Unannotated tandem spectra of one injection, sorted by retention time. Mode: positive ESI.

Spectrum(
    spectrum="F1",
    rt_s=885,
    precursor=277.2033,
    mz_values=[67.053,79.054,81.070,93.071,103.054,107.086,121.100,131.048,132.052,135.118],
    intensity_values=[9,20,8,28,23,18,16,100,17,12]
)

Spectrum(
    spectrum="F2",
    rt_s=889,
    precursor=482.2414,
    mz_values=[97.085,103.051,107.087,131.048,132.051,133.103,151.115,169.112,253.191,279.108],
    intensity_values=[5,6,19,100,12,6,20,5,5,5]
)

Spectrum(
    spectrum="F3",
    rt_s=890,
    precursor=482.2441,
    mz_values=[107.085,112.084,131.048,132.053,133.101,149.064,151.113,152.116,168.154,280.097],
    intensity_values=[29,6,100,8,14,8,20,7,6,10]
)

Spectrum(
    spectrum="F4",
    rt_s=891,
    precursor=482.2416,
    mz_values=[103.054,105.849,107.088,111.082,128.041,131.049,132.056,133.099,135.083,151.110],
    intensity_values=[7,5,10,5,5,100,7,10,5,26]
)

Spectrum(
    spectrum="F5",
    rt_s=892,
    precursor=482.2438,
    mz_values=[107.085,111.078,123.118,131.048,133.099,133.134,149.058,151.110,297.145,432.373],
    intensity_values=[45,12,7,100,17,6,6,24,6,6]
)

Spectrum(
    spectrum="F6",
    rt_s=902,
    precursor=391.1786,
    mz_values=[69.074,84.052,121.099,267.064,268.067,281.079,376.254],
    intensity_values=[8,8,7,100,24,11,65]
)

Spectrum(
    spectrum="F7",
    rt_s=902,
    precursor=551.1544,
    mz_values=[131.048,152.092,153.015,167.084,168.090,279.077,297.072,346.098,403.114],
    intensity_values=[27,8,9,100,17,14,17,8,5]
)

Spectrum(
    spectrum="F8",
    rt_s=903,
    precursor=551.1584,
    mz_values=[131.048,167.086,168.085,207.009,255.063,279.065,297.073,297.165,387.111,403.139],
    intensity_values=[10,100,12,4,4,4,5,4,4,5]
)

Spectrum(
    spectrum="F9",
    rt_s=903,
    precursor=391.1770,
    mz_values=[255.062,267.063,267.146,268.067,302.197,335.128,335.166,336.119,376.257,377.272],
    intensity_values=[6,100,6,18,6,16,11,10,62,6]
)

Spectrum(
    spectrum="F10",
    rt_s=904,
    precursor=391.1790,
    mz_values=[110.117,121.106,137.128,267.064,268.066,281.094,293.096,335.131,336.139,376.259],
    intensity_values=[4,4,4,100,25,6,4,10,5,42]
)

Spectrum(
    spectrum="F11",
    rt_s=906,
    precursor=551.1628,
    mz_values=[131.047,133.104,152.105,155.099,167.086,168.090,173.127,255.090,385.107,403.103],
    intensity_values=[19,4,4,4,100,17,3,3,8,6]
)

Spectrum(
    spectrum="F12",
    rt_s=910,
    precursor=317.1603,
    mz_values=[103.050,127.156,131.049,132.049,181.113],
    intensity_values=[11,8,100,19,6]
)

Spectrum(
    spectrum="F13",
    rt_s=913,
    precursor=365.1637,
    mz_values=[69.069,103.053,105.067,131.050,132.054],
    intensity_values=[3,15,2,100,12]
)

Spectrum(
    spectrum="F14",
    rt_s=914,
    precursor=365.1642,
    mz_values=[69.072,103.054,131.049,132.051],
    intensity_values=[5,12,100,12]
)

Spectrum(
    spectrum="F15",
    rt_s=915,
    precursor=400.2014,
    mz_values=[69.069,103.053,131.050,132.051],
    intensity_values=[5,11,100,16]
)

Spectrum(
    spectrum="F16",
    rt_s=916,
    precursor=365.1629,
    mz_values=[69.068,103.053,131.050,132.053],
    intensity_values=[5,11,100,10]
)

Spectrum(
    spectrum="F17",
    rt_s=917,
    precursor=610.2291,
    mz_values=[103.053,131.050,132.052,142.991,149.060,231.085,269.121,279.100,280.101,322.204],
    intensity_values=[4,100,10,3,6,5,3,25,3,4]
)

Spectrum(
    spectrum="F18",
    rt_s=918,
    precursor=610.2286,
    mz_values=[103.053,131.049,132.052,149.059,279.103,280.107],
    intensity_values=[6,100,10,3,22,5]
)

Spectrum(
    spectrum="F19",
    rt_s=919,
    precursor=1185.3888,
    mz_values=[131.050,132.051,233.100,279.101,280.106,281.102,297.114,427.156,593.218],
    intensity_values=[19,2,2,100,23,4,4,7,3]
)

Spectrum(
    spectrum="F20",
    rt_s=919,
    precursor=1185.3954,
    mz_values=[131.049,279.102,280.104,297.112,427.155,593.211],
    intensity_values=[17,100,18,4,3,2]
)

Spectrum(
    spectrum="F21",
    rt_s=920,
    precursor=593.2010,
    mz_values=[131.048,132.055,149.061,233.095,261.091,279.100,280.102],
    intensity_values=[100,7,14,6,4,11,3]
)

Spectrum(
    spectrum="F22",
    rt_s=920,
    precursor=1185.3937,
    mz_values=[131.049,279.101,280.105,297.109,427.157,445.161,575.199,593.215],
    intensity_values=[17,100,18,4,6,2,2,4]
)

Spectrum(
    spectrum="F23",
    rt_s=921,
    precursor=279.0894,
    mz_values=[103.054,104.056,131.049,132.054],
    intensity_values=[25,3,100,11]
)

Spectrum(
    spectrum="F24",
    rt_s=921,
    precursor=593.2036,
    mz_values=[103.053,107.051,131.049,132.052,149.060,150.065,233.097,234.093,261.091,279.100],
    intensity_values=[6,3,100,10,31,4,8,3,7,11]
)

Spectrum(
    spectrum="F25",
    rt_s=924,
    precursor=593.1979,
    mz_values=[103.055,107.048,131.049,132.053,149.060,150.063,233.097,234.098,261.089,279.102],
    intensity_values=[7,10,100,10,78,7,24,6,23,12]
)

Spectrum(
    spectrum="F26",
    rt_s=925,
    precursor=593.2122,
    mz_values=[103.053,107.049,131.049,132.053,149.060,150.064,233.095,234.100,261.091,279.100],
    intensity_values=[6,10,100,8,89,5,31,7,21,13]
)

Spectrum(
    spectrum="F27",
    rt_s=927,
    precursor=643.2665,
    mz_values=[81.071,103.054,131.050,132.050,207.069,273.109,279.118,311.165,329.174,330.183],
    intensity_values=[6,6,100,22,24,8,15,12,23,7]
)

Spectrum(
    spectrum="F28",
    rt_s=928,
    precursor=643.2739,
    mz_values=[103.054,109.100,131.047,132.050,207.065,233.077,273.115,279.103,311.160,329.172],
    intensity_values=[6,7,100,11,10,4,10,11,6,11]
)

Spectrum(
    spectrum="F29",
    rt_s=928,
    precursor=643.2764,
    mz_values=[103.054,131.048,132.051,207.069,237.077,273.107,279.102,280.106,311.167,329.171],
    intensity_values=[5,100,15,12,6,9,12,5,4,17]
)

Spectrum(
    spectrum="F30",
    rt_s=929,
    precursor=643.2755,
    mz_values=[103.053,109.100,131.049,132.052,207.067,273.110,279.098,311.160,329.178,347.197],
    intensity_values=[5,6,100,13,15,5,12,6,9,4]
)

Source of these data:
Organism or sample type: Eremophila sargentii
Acquired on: micrOTOF-Q II
Preparation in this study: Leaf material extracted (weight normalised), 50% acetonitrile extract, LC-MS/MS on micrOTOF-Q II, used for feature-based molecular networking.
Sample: phylogenetic clade: h14; setting: eremean; material: leaf extract
Dataset: Plant tribe Myoporeae: 291 species and subspecies
Keywords: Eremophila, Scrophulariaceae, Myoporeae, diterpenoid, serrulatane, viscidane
